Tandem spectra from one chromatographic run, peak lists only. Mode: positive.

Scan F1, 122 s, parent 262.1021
97.0312=7,97.9880=9,131.0624=9,144.0235=9,158.1181=7,158.9982=7,171.0962=7,173.0196=8,173.0955=8,174.9880=8,199.0799=9,200.0597=8,203.0467=7,206.9138=8,207.0999=7,208.8530=7,215.0897=10,217.0748=26,217.8766=7,219.0883=8,223.1653=7,232.0712=7,232.9572=9,243.2260=7,243.8874=8,249.1418=7,250.1163=7,262.0992=100

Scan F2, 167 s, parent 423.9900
132.0851=9,146.0590=15,232.9607=6,274.9899=7,276.9873=6,287.0142=7,289.0084=70,290.0099=17,291.0013=6,291.9999=11,296.9510=7,307.0153=10,319.0024=9,320.9967=39,321.9982=11,331.9895=7,332.9849=12,333.9893=100,334.9892=28,335.9862=11,351.9977=20,353.0077=8,365.9698=7,377.9774=31,378.9763=24,395.9881=41,396.9917=10,397.9978=6

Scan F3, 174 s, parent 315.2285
111.0889=7,132.8591=10,133.1069=10,145.0835=9,155.9765=7,164.0830=8,182.0460=7,190.0283=9,191.0816=7,199.8349=8,209.9849=8,218.1884=9,219.0268=7,231.1420=10,257.0681=8,265.8573=7,271.0209=7,272.9339=7,280.0269=9,289.1293=8,293.1114=8,307.1707=10,309.1686=9,313.0395=7,313.1592=7,313.2089=13,313.2824=7,315.2241=100

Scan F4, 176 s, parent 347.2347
127.9177=73,130.0531=91,144.0403=73,146.0845=68,160.0203=86,163.1286=82,190.1283=87,193.1194=84,197.1187=79,233.1305=87,241.0281=66,245.0667=80,246.0020=73,254.1097=80,256.1023=82,271.0404=68,276.0191=66,277.0150=64,283.1082=79,291.1897=73,295.2320=68,308.0709=100,308.9550=68,310.0086=73,313.0815=79,314.1668=75,329.1171=80,345.1464=68

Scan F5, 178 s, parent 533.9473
197.1299=17,210.0916=12,226.9235=11,256.1301=12,265.1298=16,267.1143=11,316.2086=13,320.1374=11,321.1314=11,371.8248=12,391.1373=13,393.8295=11,410.1848=11,415.2150=12,415.7605=11,422.6736=13,471.7064=13,484.7287=12,487.8966=12,493.7327=11,494.2092=11,498.5679=12,510.9140=14,518.6061=11,526.2280=19,529.2728=13,532.3410=16,533.9401=100

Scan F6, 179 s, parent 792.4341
297.1756=11,321.2027=11,447.1983=12,457.2943=10,525.8811=14,546.7673=11,593.2922=12,608.2932=13,609.7811=11,615.3111=10,621.6050=11,622.8077=28,623.2922=15,623.8051=21,624.3115=12,709.3998=15,760.0008=12,763.9772=12,770.9088=12,771.4029=10,771.7898=12,780.4312=14,780.8148=11,783.4185=24,783.9112=13,785.4139=10,790.4494=10,792.4273=100

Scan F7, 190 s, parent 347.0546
80.0049=3,93.0570=3,130.9532=3,158.9825=3,173.9789=3,188.1089=3,189.1309=3,190.0307=18,191.0333=2,211.1656=3,224.1057=3,242.0436=2,245.1071=3,246.0004=27,246.9994=4,247.0920=4,252.3116=2,255.7298=2,270.0781=3,287.1431=2,302.2836=3,303.0581=8,310.3659=2,323.2275=2,326.0919=2,327.0591=3,345.2295=2,347.0498=100

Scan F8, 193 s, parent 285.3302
125.0980=13,147.1131=13,150.9679=15,154.0664=14,158.0631=15,159.0664=13,160.9378=12,174.0620=18,175.0699=14,186.0508=26,186.0752=14,187.2013=17,188.0680=13,201.0940=15,206.0676=13,209.1840=13,212.0763=13,226.0789=13,232.8085=13,244.1714=15,252.2039=14,262.0814=17,263.0712=14,268.2664=13,268.2973=100,270.2711=14,283.1911=14,283.2740=13

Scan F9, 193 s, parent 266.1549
115.0002=61,136.9493=45,141.9585=54,144.9827=65,159.0636=100,164.0804=65,169.1189=51,172.0710=43,183.0701=68,184.0753=34,185.0812=61,192.7959=56,202.9520=48,205.9962=43,225.0091=43,225.0539=73,236.0316=52,241.0373=48,251.2096=77,262.8034=49,264.1380=52,264.2601=45

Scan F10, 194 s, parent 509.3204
81.9025=5,134.0197=5,149.0234=5,177.1081=5,242.0919=4,244.1799=5,245.1696=5,246.1725=5,250.1779=13,251.1357=6,260.1589=5,265.0144=5,266.1498=100,267.1570=13,272.7399=5,281.1366=4,284.1570=9,310.9338=4,382.8044=4,383.0770=5,411.2330=5,411.9434=5,423.8278=6,427.1522=4,431.1420=5,456.0780=6,465.0363=5,506.3503=6

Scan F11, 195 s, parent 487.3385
159.0674=4,244.1694=100,245.1725=14,260.1644=13

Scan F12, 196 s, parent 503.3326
54.0299=3,95.1240=3,99.0130=3,135.9453=3,141.1229=3,167.0142=3,172.0737=4,189.0845=4,243.1643=3,244.1239=3,244.1694=100,244.2670=4,245.1692=16,257.1542=3,259.0145=3,259.1522=3,260.1637=74,260.9361=3,261.1097=3,261.1672=9,282.1484=5,302.0521=3,357.2268=4,362.1284=4,434.9720=3,473.1810=4,501.2592=3,501.3572=5

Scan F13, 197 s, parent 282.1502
99.0843=28,110.0595=25,124.0122=23,134.0290=24,142.0107=23,158.0597=24,160.0708=23,175.0604=23,186.0896=25,196.0698=24,199.0650=24,201.1647=26,210.1320=29,229.2492=28,236.0714=25,240.0681=41,242.1044=27,248.0974=29,248.1695=35,250.1234=26,258.0771=100,260.1088=48,261.1322=25,263.2392=28,268.2623=29,268.2991=70,278.1322=27,280.2650=24

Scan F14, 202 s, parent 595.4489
226.9594=7,257.7960=5,294.3214=5,299.0822=6,308.1615=100,308.2042=7,309.1196=5,309.1657=20,310.1731=6,310.2711=6,311.3404=23,311.3766=8,312.0510=6,312.1600=5,312.3463=6,313.2789=5,324.1353=5,370.1578=7,394.0072=5,399.6830=6,435.1257=6,518.4339=5,571.3274=5,575.3483=5,593.3311=8

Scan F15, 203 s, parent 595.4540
136.0630=5,162.7985=5,175.1320=6,181.9897=5,227.1394=5,233.1827=6,236.1694=5,255.0878=5,285.3257=4,306.1360=5,306.2021=5,308.1606=50,309.1625=6,309.3786=4,310.1981=5,310.2704=100,311.2765=10,311.3377=5,311.3731=7,353.2108=4,375.0316=6,435.1133=5,440.2509=5,453.9817=5,459.4413=4,537.0547=5,590.8040=4,592.2896=5

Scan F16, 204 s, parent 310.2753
64.0548=6,113.0964=6,117.9874=5,119.0357=5,128.0191=4,149.0939=5,158.0132=4,167.1094=5,170.9039=4,172.0842=5,190.0323=4,198.9135=4,211.9819=4,216.2208=5,245.8150=5,265.0631=4,273.2200=4,280.1982=3,287.7202=5,294.2809=4,294.3122=21,295.3160=5,295.3468=4,303.2533=5,308.1610=5,310.2718=100

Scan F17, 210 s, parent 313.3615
104.9846=6,120.0409=6,163.1085=7,184.1138=7,186.0518=7,189.1586=14,190.9222=5,192.9870=6,215.0406=6,234.9420=6,237.0969=5,240.2630=11,242.2846=7,242.9226=8,243.1149=5,252.2075=6,283.7887=6,294.2776=11,294.3134=26,295.3161=9,296.2573=6,296.3295=100,297.3319=18,297.3611=11,311.1833=10,311.2610=6,311.3026=33,311.3401=24

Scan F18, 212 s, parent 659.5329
144.1002=6,152.0579=6,175.8211=9,222.1830=6,260.1720=9,260.9781=7,261.0714=7,263.8402=8,281.1502=6,288.2741=7,304.1272=7,343.2140=10,359.2156=17,360.3061=7,361.2262=100,362.2289=31,363.2229=30,363.2911=17,377.9774=7,396.9869=6,400.1369=6,415.1241=6,497.1387=6,506.9105=8,532.9590=6,564.8924=7,576.3561=7,607.3788=6

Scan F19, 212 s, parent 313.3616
63.0650=4,107.0908=4,135.0005=4,165.8873=4,167.8973=5,173.1665=6,198.9696=5,206.0107=4,211.1369=5,227.7905=4,233.0243=5,242.2829=8,251.8124=4,261.0519=4,274.8635=3,275.9135=4,277.2209=4,291.8999=4,294.3131=8,296.1988=4,296.3291=100,297.3355=42,298.3403=4,303.9501=4,304.2450=4,311.1494=3,311.3098=5,311.3404=6

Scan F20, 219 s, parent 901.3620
134.9984=9,172.0349=6,241.9035=8,244.2456=5,258.0519=5,297.3372=5,302.1771=5,328.1871=5,341.9681=5,353.2036=5,416.9831=6,450.8040=5,477.0893=5,498.1332=5,547.1263=7,551.2434=5,557.1713=7,614.1757=8,615.1835=5,616.1746=100,616.2513=7,617.1790=32,618.1816=24,632.1668=6,677.1476=5,773.5164=6,859.0342=5,859.6758=5

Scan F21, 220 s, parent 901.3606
225.0362=6,247.0112=6,249.1831=5,270.1831=5,372.9422=5,375.0007=5,426.8770=5,444.9128=5,449.8831=6,538.0327=5,558.1689=6,585.0678=6,603.2104=5,614.1741=6,614.4725=6,616.1743=100,616.2767=6,617.1755=37,618.2612=5,619.2250=6,646.0740=5,774.8608=5,782.0999=7,791.7445=6,798.1678=5,800.6937=5,827.1962=5,836.8436=5

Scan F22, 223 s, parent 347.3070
135.0074=61,151.9818=62,153.0925=100,159.1407=62,164.0907=61,193.9803=66,267.9023=49,304.8978=69,307.1359=67,324.9650=89,330.2697=87,336.8798=95,343.9795=66,345.2811=62,345.3277=79

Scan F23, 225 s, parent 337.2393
95.9017=1,129.0518=1,135.0050=1,157.9105=1,159.0577=1,177.2166=1,205.1603=1,222.8000=1,231.7502=1,234.1309=1,236.1599=1,244.9451=1,256.8509=1,257.7605=1,264.9332=1,272.7594=1,276.8923=1,277.0446=1,284.2945=1,292.9237=1,302.0311=1,302.2178=1,306.0451=1,314.1983=1,321.2808=1,322.3454=12,323.3483=1,337.2347=100

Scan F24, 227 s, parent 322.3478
67.9746=10,95.0851=18,114.0909=13,121.1002=15,126.9832=16,129.1380=12,131.0875=13,135.0951=14,135.1159=22,160.1278=15,177.1647=15,186.9345=10,190.0376=13,201.9724=11,228.0215=16,237.2098=12,304.0503=14,306.2748=12,308.2921=100,308.3361=10,322.3442=13

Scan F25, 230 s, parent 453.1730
111.1182=7,120.0516=6,124.9868=6,135.1144=6,149.1278=8,154.9419=7,166.8136=6,195.1736=6,217.0641=7,219.2122=6,251.2096=10,251.9481=8,270.1730=8,280.2600=13,281.2566=7,286.0653=7,298.0884=6,310.1523=7,311.2565=100,312.2604=34,313.2611=18,318.1893=7,341.2356=6,363.8569=7,393.9793=7,403.7184=6,404.3383=7,453.1671=83

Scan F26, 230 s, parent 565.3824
85.0729=5,96.8883=4,146.9997=4,150.1086=4,169.0491=3,183.9569=4,227.9946=3,245.2474=4,263.0874=4,270.1861=5,271.3058=4,277.2038=5,282.3221=3,282.8974=5,292.1652=17,293.1707=6,293.2091=26,294.1816=100,295.1381=3,295.1837=28,296.1918=5,312.1809=5,324.2335=4,335.2127=4,353.0086=4,377.1032=3,545.1444=3,565.3788=4

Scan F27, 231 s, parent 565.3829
158.8873=6,172.0529=7,226.9504=4,238.0228=5,272.1969=8,286.9849=4,288.0206=4,291.1458=6,292.1611=14,293.2077=100,294.1816=91,295.1829=19,296.1900=6,296.2399=5,304.2207=4,311.3239=4,312.1762=6,312.2268=5,313.1979=4,335.2093=8,338.3018=6,340.1598=4,340.3616=5,430.0398=5,459.2663=5,477.2495=5,481.0342=4,563.3592=7

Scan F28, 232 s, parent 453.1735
107.0866=14,124.1097=16,150.1282=17,154.9989=14,159.9026=12,247.0174=21,311.2567=100,312.2604=28,338.9059=15,410.9548=20

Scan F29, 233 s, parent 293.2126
68.9675=14,102.0936=14,107.9366=16,127.0978=14,135.1393=13,143.1226=16,160.0733=12,160.1332=61,161.0713=34,161.1312=21,162.0733=11,163.0627=12,167.0451=13,175.0830=12,185.0976=12,188.0955=22,228.1030=12,235.0821=13,240.0254=13,247.0925=12,260.1622=12,265.9417=13,273.1819=13,273.2209=12,289.1958=18,290.1947=31,291.2042=100,291.2730=14

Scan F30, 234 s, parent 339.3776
64.0086=7,111.0197=6,123.1165=7,128.8579=8,134.9982=7,175.0616=4,192.0177=6,206.8797=5,227.1543=5,248.9945=5,267.2150=5,268.3026=5,269.7841=5,279.1718=7,280.2932=6,282.1453=5,295.0049=8,322.0269=6,322.3461=55,323.3506=18,324.2946=6,324.3537=4,334.2191=5,336.0621=7,337.1728=6,337.2341=100,339.3728=78

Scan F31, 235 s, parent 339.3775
80.9258=2,111.1182=3,127.9875=3,133.8953=3,149.0258=3,151.9130=3,160.1185=3,168.9016=3,199.0592=3,243.0121=3,263.2746=3,265.1957=3,278.2052=2,279.1916=3,281.1331=3,288.2704=3,289.8128=3,295.7126=3,307.2089=3,310.1873=2,315.0243=3,320.9779=3,322.3446=51,323.3524=11,336.2444=4,337.0903=2,337.2354=79,339.3731=100

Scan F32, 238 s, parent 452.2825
109.0972=6,110.1033=5,111.0804=6,135.1137=16,137.1263=5,151.1439=6,219.2327=5,225.9861=4,237.2188=5,249.0163=5,280.2626=5,285.0196=5,298.3151=7,302.1660=6,302.3666=4,310.8253=6,311.1130=7,311.2566=100,312.2602=29,313.2640=17,357.1288=5,362.1623=5,382.8236=5,391.2195=5,395.9246=6,434.2640=6,449.2539=5,452.2771=9

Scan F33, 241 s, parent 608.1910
69.9890=17,238.0808=16,296.3272=24,303.0363=42,306.0200=18,321.0340=47,322.3427=22,331.0154=38,342.2137=17,349.0238=100,350.0320=18,367.0381=46,369.0465=17,403.1565=28,404.1576=18,421.1660=60,463.1661=16,471.9823=19,474.1461=16,491.1629=27,502.1752=20,503.1882=27,504.1874=40,505.1103=18,507.1257=30,515.1675=16,549.4916=22,567.9598=17

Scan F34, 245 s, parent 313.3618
122.0569=4,127.9786=4,161.0995=4,165.1629=4,167.0631=4,177.0314=4,183.0837=5,192.1916=4,195.2488=5,234.9357=5,238.1057=4,240.2690=4,247.9032=5,248.9977=5,252.1346=5,255.0686=5,269.8855=4,272.2049=4,296.0140=4,296.2087=5,296.2879=5,296.3294=100,297.3333=26,307.9244=4,311.1061=4,311.1860=5,311.3402=9

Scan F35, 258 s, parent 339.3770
95.0309=14,135.1160=25,149.1351=20,193.7808=16,249.0321=14,286.0014=19,286.0788=14,293.3122=15,296.3151=16,319.1839=14,322.3426=100,323.3062=15,323.3518=31,337.1088=14,337.2296=30

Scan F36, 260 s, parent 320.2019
101.9529=71,153.0040=95,158.0208=80,188.1283=82,200.8855=73,215.0113=82,215.9840=73,221.0752=66,230.9546=95,236.1664=86,243.0373=77,252.9220=80,256.8832=89,261.1260=62,263.1619=84,276.0194=73,277.1014=62,279.0423=64,287.2042=96,289.2106=64,295.0529=100,298.9035=70,300.3224=84,301.1470=87,301.2092=79,303.9329=80,318.1834=91,318.2313=79

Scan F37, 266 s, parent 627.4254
69.1030=3,130.0690=4,159.0622=4,162.0549=4,163.0575=3,166.1564=4,167.0836=3,172.0789=7,173.0853=3,202.0743=4,216.1022=3,223.1448=4,257.0138=4,296.3348=3,309.1685=3,313.3537=21,314.0646=4,314.2098=100,315.2151=21,339.3772=4,350.8326=4,380.0765=4,406.9512=3,457.8346=4,487.7075=4,514.0757=4,514.8294=4,541.8975=3

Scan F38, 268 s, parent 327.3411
105.0905=1,125.1291=1,127.8502=1,130.1212=1,130.9099=1,133.0861=1,154.0293=1,197.7700=1,201.8989=1,239.2478=1,244.9483=1,246.8577=1,249.2644=1,256.2645=1,257.2649=1,260.9038=1,262.9131=1,267.2896=1,274.8731=1,285.2757=1,286.2785=1,309.2593=1,310.3088=15,311.3111=5,312.3201=1,325.1692=1,325.3234=2,327.3365=100

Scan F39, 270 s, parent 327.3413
95.0930=1,172.0424=1,175.2095=1,184.2243=1,239.2333=1,256.2640=1,267.9507=1,278.3380=1,281.7776=1,286.7288=1,286.9984=1,303.2897=1,305.3636=1,310.3098=19,311.3125=4,312.3168=1,314.9645=1,325.2029=1,325.3249=2,327.3369=100

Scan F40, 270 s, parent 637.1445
175.0612=27,188.0712=18,202.0886=10,203.0882=13,260.1635=100,261.1652=28,262.1654=13,274.9376=10,274.9957=15,275.9685=10,276.9306=44,277.9319=19,289.0037=15,290.0082=11,294.9404=45,307.0138=13,318.1824=11,321.0022=15,339.3783=19,348.0078=16,377.9965=10,415.1139=13,492.1114=19,534.5998=10,536.0875=42,537.0889=18,635.1381=11,637.1370=94

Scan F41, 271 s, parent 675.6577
92.0273=4,112.1484=5,129.9784=4,162.0378=5,168.9923=3,196.0364=4,197.0490=4,266.9583=4,281.1405=4,288.0612=4,332.9474=4,347.2935=4,347.7093=4,349.2759=11,349.3186=100,349.4292=3,350.3223=24,350.7136=4,351.3268=6,352.2093=4,378.8791=4,390.2603=3,398.2246=4,493.1053=3,515.8053=4,544.8755=4,647.5464=4,659.1213=12

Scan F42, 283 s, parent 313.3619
118.9423=16,125.9808=12,128.0032=16,135.0027=12,141.0354=12,150.0427=13,159.0728=13,172.0788=13,178.9930=12,196.0864=12,199.0957=12,205.1803=13,220.7703=13,221.0483=13,226.9562=12,231.2416=13,244.9669=16,247.2330=14,253.2033=13,253.9130=15,256.9435=13,270.1876=16,291.9132=14,296.3300=100,297.3303=26,311.1306=12,311.1862=16,311.2201=23

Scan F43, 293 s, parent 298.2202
51.0080=2,55.0601=2,101.0608=2,102.0191=3,116.0696=2,121.0478=2,139.8212=2,143.0916=3,149.0234=2,150.0965=3,159.0684=6,172.0804=3,174.0572=3,175.0567=2,184.0761=6,185.0830=11,186.1168=3,211.0998=2,213.9826=2,251.1372=2,257.2424=3,261.9302=2,273.9077=2,275.2610=2,278.8295=2,296.2007=8,296.2546=3,298.2159=100

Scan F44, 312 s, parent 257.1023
45.0271=11,50.0702=12,51.9387=14,80.0708=15,108.9602=11,146.0581=11,149.9187=13,153.0997=12,175.0621=100,176.0639=13,180.8909=11,186.0528=19,187.0572=13,188.0327=10,188.0669=10,189.9309=10,201.0801=13,213.1946=13,217.8535=11,230.1238=16,234.0978=11,235.0943=15,247.8437=11,254.9575=11,255.1926=13,255.2340=11,257.0997=25

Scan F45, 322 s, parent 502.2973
89.9736=20,90.0529=17,115.0365=21,120.9656=17,135.1114=22,137.1357=28,176.9890=20,226.9204=20,255.0526=18,279.2315=22,300.2290=20,303.0349=17,319.1413=18,325.0976=19,337.9870=17,339.2879=20,351.2054=17,380.2898=17,405.1710=17,413.7869=18,441.2368=33,459.2441=100,460.2509=29,461.2565=19,461.9221=20,475.3474=17,484.2686=24,490.3474=20

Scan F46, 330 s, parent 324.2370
104.9377=27,151.0928=25,160.0733=37,162.0379=23,165.1093=25,168.0812=26,170.0623=25,172.0739=65,173.0723=27,183.0650=30,184.0732=76,185.0856=61,186.0917=40,198.0907=100,199.0230=24,199.0982=36,200.0995=29,201.8823=38,211.0966=26,224.1066=22,252.1411=35,266.2697=34,285.2743=55,286.2845=29,307.2232=27

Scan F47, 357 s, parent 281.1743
97.1079=10,100.0832=9,119.0837=9,128.0350=8,128.9823=9,131.1744=8,133.0818=8,141.0759=10,153.1247=7,156.1357=8,158.0585=7,160.1490=10,168.9227=7,182.1617=8,184.0733=7,186.0546=8,237.9802=7,238.9388=8,245.2167=9,255.9722=7,258.0775=8,263.2299=7,265.2157=8,265.2546=8,279.1855=7,279.2221=7,281.1725=100

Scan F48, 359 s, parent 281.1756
98.9320=77,124.0412=88,137.0613=60,149.0236=62,151.1491=75,153.1197=77,177.1136=100,184.8867=60,213.1802=72,214.9151=65,219.1742=73,220.2595=93,223.2134=67,224.0942=60,235.8940=72,242.0365=75,251.1690=62,257.9080=68,258.1093=83,265.1313=72,266.2814=73,267.0267=85,269.0006=63,279.0956=68,279.1486=63,279.1920=65

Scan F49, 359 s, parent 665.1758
76.9453=25,134.9983=24,146.0630=33,175.0617=73,260.9525=24,276.0129=28,276.1550=32,276.9301=100,288.1954=95,289.0055=34,289.1969=28,293.9292=25,294.9384=38,296.9337=26,320.9991=26,321.0996=24,382.9411=24,396.2777=24,443.1480=34,486.7989=27,532.1143=24,534.7981=25,551.0283=28,563.1364=27,564.1208=51,584.5870=27,597.1227=26,663.1945=31

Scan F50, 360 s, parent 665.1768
135.0039=9,181.1344=10,226.9495=13,260.9554=10,267.1663=9,275.0779=10,276.9295=37,277.9344=15,288.1957=26,289.1968=20,292.2569=11,294.9406=10,305.1237=9,307.0172=12,333.9936=12,374.8811=12,424.8607=11,443.1508=13,520.1407=13,522.1553=9,563.1436=10,564.1127=32,565.1235=14,565.1306=16,597.0491=9,663.1650=17,663.4262=16,665.1691=100

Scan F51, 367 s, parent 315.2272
69.9825=17,105.0377=18,130.0783=17,138.1724=20,160.0760=15,169.0830=18,172.0740=22,174.0545=28,175.0596=100,176.0667=18,186.0506=22,188.0739=36,192.9386=20,200.0743=19,202.0888=36,214.0818=15,216.0937=18,221.9727=18,247.1210=17,252.3119=18,255.1420=24,261.8920=17,265.2092=22,285.1613=17,296.3322=31,311.8898=18,313.2476=22,313.3565=22

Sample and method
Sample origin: Pseudomonas
Instrument: maXis
Preparation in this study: Bacterial cultures extracted with ethyl acetate or methanol; LC-MS on a maXis qTOF.
Sample: extract: methanol
Title: Pseudomonas Isolates HumanLung CF
